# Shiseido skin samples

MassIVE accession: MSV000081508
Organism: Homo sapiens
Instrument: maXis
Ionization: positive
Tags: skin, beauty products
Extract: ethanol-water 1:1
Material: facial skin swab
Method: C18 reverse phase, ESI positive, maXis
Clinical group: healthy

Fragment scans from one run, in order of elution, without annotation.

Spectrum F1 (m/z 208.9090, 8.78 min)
strong (>30%): 190.8979
medium (5-30%): 124.0740 107.9657

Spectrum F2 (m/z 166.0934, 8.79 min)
strong (>30%): 125.0851 148.0389 82.0228 150.0534 109.0987 124.0979

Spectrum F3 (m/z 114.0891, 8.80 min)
strong (>30%): 114.0897
medium (5-30%): 114.0640 113.0724

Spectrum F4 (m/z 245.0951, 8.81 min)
strong (>30%): 245.0987
medium (5-30%): 147.0508 159.1351 188.1057

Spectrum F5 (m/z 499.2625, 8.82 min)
strong (>30%): 284.8152 286.8038 478.8875 162.9106 209.0788 329.9416 302.8216 303.8251 323.8402 452.7422 480.3096 366.1590 338.0536 322.8554 448.7683
medium (5-30%): 242.8210 303.9129

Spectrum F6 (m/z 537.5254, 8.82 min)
strong (>30%): 282.2802 537.5273
medium (5-30%): 283.2800 281.2949 299.3047 322.7824 371.3579 284.8712
weak (<5%): 421.2354 352.0067

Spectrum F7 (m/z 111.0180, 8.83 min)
strong (>30%): 88.0069 100.0076

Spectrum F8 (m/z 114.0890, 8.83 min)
strong (>30%): 114.0904
medium (5-30%): 114.0562

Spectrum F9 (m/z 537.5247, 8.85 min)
strong (>30%): 282.2802 537.5317 299.3042
medium (5-30%): 283.2794 281.2935

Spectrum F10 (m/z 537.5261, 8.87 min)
strong (>30%): 282.2777 537.5342 299.3039
medium (5-30%): 281.2950 283.2820 300.3109

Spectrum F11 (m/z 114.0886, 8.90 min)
strong (>30%): 114.0912
medium (5-30%): 102.5051 81.0423

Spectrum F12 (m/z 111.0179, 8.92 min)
strong (>30%): 107.0141 100.0134 88.0015

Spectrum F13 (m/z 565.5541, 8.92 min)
strong (>30%): 282.2776 310.3067
medium (5-30%): 311.3112 299.3040 133.0875 275.1628 324.8725 281.2914 135.9728 166.0957 444.8551 301.9246 97.0395 396.8466 331.0900 423.2251 489.7857 325.2280

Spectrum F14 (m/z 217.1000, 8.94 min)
strong (>30%): 176.0705 161.0020
medium (5-30%): 133.9409

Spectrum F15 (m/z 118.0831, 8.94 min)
strong (>30%): 118.0854
medium (5-30%): 117.9594

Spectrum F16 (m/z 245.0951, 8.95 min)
strong (>30%): 202.0944

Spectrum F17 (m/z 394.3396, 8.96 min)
strong (>30%): 394.3445
medium (5-30%): 322.2498
weak (<5%): 87.0466 323.2543 233.9028 276.8937 190.8966 324.2581 251.1620 226.9724 276.8436 261.1685 107.9681 91.9893 355.2514 226.9409 294.0312 335.1832

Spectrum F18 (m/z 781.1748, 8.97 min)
strong (>30%): 223.0605 372.0986 358.0773 285.0146 356.0859 357.0664 208.8950 283.0511 149.1345 371.0999
medium (5-30%): 267.0058 746.1807 500.3305 563.4024 505.1014 342.7735 431.0842 453.3634

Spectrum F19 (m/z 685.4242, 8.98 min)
strong (>30%): 190.9007 664.4499 682.2141 188.9031 208.9206 570.7184 171.0602 356.9235 292.8247 429.0820 552.3221 559.5520 223.0695 496.2790 353.2698 447.2965 458.7498 516.3851

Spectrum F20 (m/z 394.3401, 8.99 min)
strong (>30%): 327.8720 323.2495 372.2054 322.2448 308.2304 337.2657

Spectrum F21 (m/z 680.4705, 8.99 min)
strong (>30%): 663.4493 439.2065 495.2634 664.4427 608.3973 607.4156 327.0740 440.1945 552.3458 383.1327
medium (5-30%): 551.3262 496.2713 551.3501 515.0368 230.0022 251.2041 521.0803 384.1438

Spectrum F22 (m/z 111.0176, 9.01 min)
strong (>30%): 97.0096

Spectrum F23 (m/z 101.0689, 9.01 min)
strong (>30%): 101.0696
weak (<5%): 101.4729

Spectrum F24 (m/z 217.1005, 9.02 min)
strong (>30%): 217.1005
medium (5-30%): 80.9463 111.0883 133.9259

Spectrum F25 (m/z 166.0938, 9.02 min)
strong (>30%): 166.0968 124.0855
weak (<5%): 109.0627

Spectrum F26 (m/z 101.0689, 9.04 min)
strong (>30%): 101.0713
medium (5-30%): 100.0754

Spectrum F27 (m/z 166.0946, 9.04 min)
strong (>30%): 166.0942 124.0872 139.0918
medium (5-30%): 107.9664 126.0583 139.0611

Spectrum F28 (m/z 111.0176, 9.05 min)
strong (>30%): 108.5173 109.5154 99.5103

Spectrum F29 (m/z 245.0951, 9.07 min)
strong (>30%): 245.0989 206.1403
medium (5-30%): 227.1530 214.0676 124.0877 226.1755

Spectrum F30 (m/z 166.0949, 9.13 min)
strong (>30%): 166.0961 124.0868
medium (5-30%): 164.0370 80.9496 125.0703 112.9092 125.1118
